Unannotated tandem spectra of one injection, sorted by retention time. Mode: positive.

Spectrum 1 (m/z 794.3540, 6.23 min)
BEGIN PEAKS
794.3560=999,
734.3359=694,
735.3408=376,
674.3207=126,
292.2063=124,
580.2382=105,
662.2101=83,
507.1209=78,
588.2697=78,
632.4294=71
END PEAKS

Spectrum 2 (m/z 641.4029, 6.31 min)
BEGIN PEAKS
641.4105=999,
621.2405=237,
524.9330=162,
200.9843=160,
213.1677=160,
223.1349=160,
439.2028=157,
376.2019=152,
495.3091=151,
428.1558=146
END PEAKS

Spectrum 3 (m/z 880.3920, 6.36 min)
BEGIN PEAKS
880.3904=999,
820.3676=353,
822.3725=122,
820.4293=100,
425.2152=98,
277.1511=87,
443.3418=83,
761.3535=82,
821.3597=81,
821.3961=80
END PEAKS

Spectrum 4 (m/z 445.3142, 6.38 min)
BEGIN PEAKS
445.3109=999,
343.3293=224,
270.2794=218,
400.3014=214,
229.1196=208,
231.0986=192,
308.9425=181,
299.2555=179,
225.1189=173,
301.0755=151
END PEAKS

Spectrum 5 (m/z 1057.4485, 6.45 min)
BEGIN PEAKS
1057.4445=999,
1041.5116=190,
656.4303=180,
555.4147=170,
413.3121=166,
766.3004=166,
557.0372=165,
191.1383=156,
1025.5585=151,
175.1439=149
END PEAKS

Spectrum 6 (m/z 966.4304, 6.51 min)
BEGIN PEAKS
966.4236=999,
906.4160=266,
907.4200=153,
315.9238=120,
823.4914=110,
493.3510=102,
478.7249=93,
583.3872=89,
908.4381=89,
850.3507=88
END PEAKS

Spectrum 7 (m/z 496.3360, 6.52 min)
BEGIN PEAKS
184.0730=999,
496.3380=197,
313.2943=121,
469.2517=117,
451.0023=113,
342.2102=108,
404.3552=103,
195.1109=101,
311.2513=100,
273.1051=99
END PEAKS

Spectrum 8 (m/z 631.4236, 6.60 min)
BEGIN PEAKS
335.1879=999,
353.1983=534,
317.1811=286,
336.1950=198,
337.1050=84,
354.2044=71,
318.1804=62,
629.3894=52,
355.2026=50,
319.2310=43
END PEAKS

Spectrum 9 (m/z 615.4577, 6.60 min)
BEGIN PEAKS
319.2241=999,
320.2265=191,
301.2104=163,
302.2167=44,
321.2344=39
END PEAKS

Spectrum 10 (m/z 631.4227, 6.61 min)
BEGIN PEAKS
335.1878=999,
353.1977=763,
317.1772=340,
336.1953=174,
354.2000=140,
337.1968=132,
337.1031=128,
187.1492=73,
318.1780=72,
363.6771=62
END PEAKS

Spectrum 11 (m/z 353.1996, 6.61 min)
BEGIN PEAKS
335.1889=999,
353.2005=607,
317.1772=342,
312.2597=179,
336.1914=170,
200.1250=159,
318.1834=119,
286.2445=94,
301.2070=80,
295.1321=78
END PEAKS

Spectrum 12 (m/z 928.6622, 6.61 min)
BEGIN PEAKS
353.1988=999,
335.1860=869,
595.4005=303,
354.2034=242,
613.4047=224,
596.4084=187,
317.1756=163,
336.1950=152,
371.2121=137,
341.2111=115
END PEAKS

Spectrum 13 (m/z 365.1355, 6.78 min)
BEGIN PEAKS
365.1377=999,
197.1424=210,
318.2653=195,
285.3056=181,
309.2511=170,
253.1559=158,
270.9946=152,
174.0504=119,
307.1477=119,
313.0960=96
END PEAKS

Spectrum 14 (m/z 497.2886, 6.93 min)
BEGIN PEAKS
497.2958=999,
371.2191=424,
495.3527=285,
495.3122=224,
353.2074=195,
215.1785=164,
479.3009=164,
347.0527=147,
355.1548=147,
223.1513=145
END PEAKS

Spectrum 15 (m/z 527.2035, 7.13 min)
BEGIN PEAKS
527.1979=999,
184.0727=492,
234.1443=195,
243.1475=185,
322.0764=183,
330.8246=169,
280.0591=162,
450.1830=159,
257.1275=157,
304.9218=150
END PEAKS

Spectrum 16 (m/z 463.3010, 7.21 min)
BEGIN PEAKS
463.3035=999,
257.1841=61,
305.2476=56,
223.1091=52,
390.3074=52,
235.1399=51,
295.1269=50,
187.1468=47,
447.3489=46,
241.0759=45
END PEAKS

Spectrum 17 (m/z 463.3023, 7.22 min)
BEGIN PEAKS
463.3068=999,
327.2003=83,
299.2365=72,
313.2536=70,
194.1177=68,
213.1656=67,
272.1581=66,
320.1612=65,
355.2949=64,
327.2649=62
END PEAKS

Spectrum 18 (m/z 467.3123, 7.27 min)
BEGIN PEAKS
467.3158=999,
465.3169=169,
374.2257=132,
307.3020=104,
199.1420=103,
324.9911=103,
187.1538=102,
273.2572=97,
173.1306=94,
406.3254=93
END PEAKS

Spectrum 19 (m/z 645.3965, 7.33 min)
BEGIN PEAKS
645.4022=999,
482.3365=266,
483.3401=180,
643.4075=117,
273.2580=70,
564.3546=63,
497.7468=58,
333.1714=56,
244.2143=53,
556.2703=51
END PEAKS

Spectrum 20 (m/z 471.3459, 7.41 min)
BEGIN PEAKS
471.3422=999,
177.1636=619,
227.1813=610,
425.3370=601,
339.2415=520,
252.1330=497,
410.1626=497,
197.1292=488,
175.0806=452,
274.2015=452
END PEAKS

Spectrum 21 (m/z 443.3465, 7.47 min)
BEGIN PEAKS
407.3280=999,
340.3195=749,
285.1920=698,
197.1312=690,
283.2573=657,
289.2532=643,
271.2049=620,
189.1627=591,
248.1433=588,
315.2338=558
END PEAKS

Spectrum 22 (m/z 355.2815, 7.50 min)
BEGIN PEAKS
355.2790=999,
325.3231=126,
182.1134=106,
294.3075=102,
206.0685=97,
262.1755=97,
171.0356=79,
203.1755=67
END PEAKS

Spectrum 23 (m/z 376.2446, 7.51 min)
BEGIN PEAKS
376.2395=999,
264.1175=404,
316.2181=263,
201.1620=161,
317.2321=158,
235.0096=150,
331.1941=148,
368.3531=140,
223.1106=138,
339.2186=138
END PEAKS

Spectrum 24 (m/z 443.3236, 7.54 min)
BEGIN PEAKS
279.1793=999,
251.1417=860,
399.3568=840,
253.1277=833,
223.1474=699,
270.0569=673,
221.1496=653,
340.3159=640,
245.1042=606,
368.2176=600
END PEAKS

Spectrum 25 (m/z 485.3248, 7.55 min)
BEGIN PEAKS
439.3207=999,
485.3195=619,
440.3251=298,
411.3282=289,
441.3309=263,
193.1225=255,
483.3440=245,
412.3279=220,
369.3107=199,
194.1207=117
END PEAKS

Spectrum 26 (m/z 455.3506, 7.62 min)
BEGIN PEAKS
201.1627=999,
455.3543=868,
203.1772=825,
189.1659=559,
437.3442=508,
202.1690=449,
187.1446=353,
301.2164=317,
173.1146=306,
410.3488=303
END PEAKS

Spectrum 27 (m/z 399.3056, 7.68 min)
BEGIN PEAKS
185.1322=999,
174.0202=974,
252.2630=913,
371.0320=827,
337.2023=749,
284.2850=741,
243.1261=724,
282.2850=672,
341.2019=663,
244.2173=646
END PEAKS

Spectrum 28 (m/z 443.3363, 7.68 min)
BEGIN PEAKS
443.3362=999,
211.1126=201,
243.2039=137,
253.1593=119,
256.1421=114,
213.1558=102,
238.1442=102,
353.2865=102,
191.1031=94,
255.0515=94
END PEAKS

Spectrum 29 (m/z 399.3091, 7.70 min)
BEGIN PEAKS
272.0659=999,
300.2885=883,
255.2049=834,
282.2763=834,
341.1878=809,
353.2411=603,
396.3766=603,
339.1594=578,
230.1422=405,
213.1648=223
END PEAKS

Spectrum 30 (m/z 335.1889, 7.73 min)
BEGIN PEAKS
317.1775=999,
335.1870=855,
261.1257=200,
280.1049=144,
216.0939=133,
265.0538=133,
297.2603=130,
316.2102=128,
246.1107=108,
256.2558=106
END PEAKS

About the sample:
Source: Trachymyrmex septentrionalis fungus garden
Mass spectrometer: maXis
Extract: dichloromethane/methanol
Material: fungus garden
Method: C18 reversed phase, ESI, maXis Q-TOF
Title: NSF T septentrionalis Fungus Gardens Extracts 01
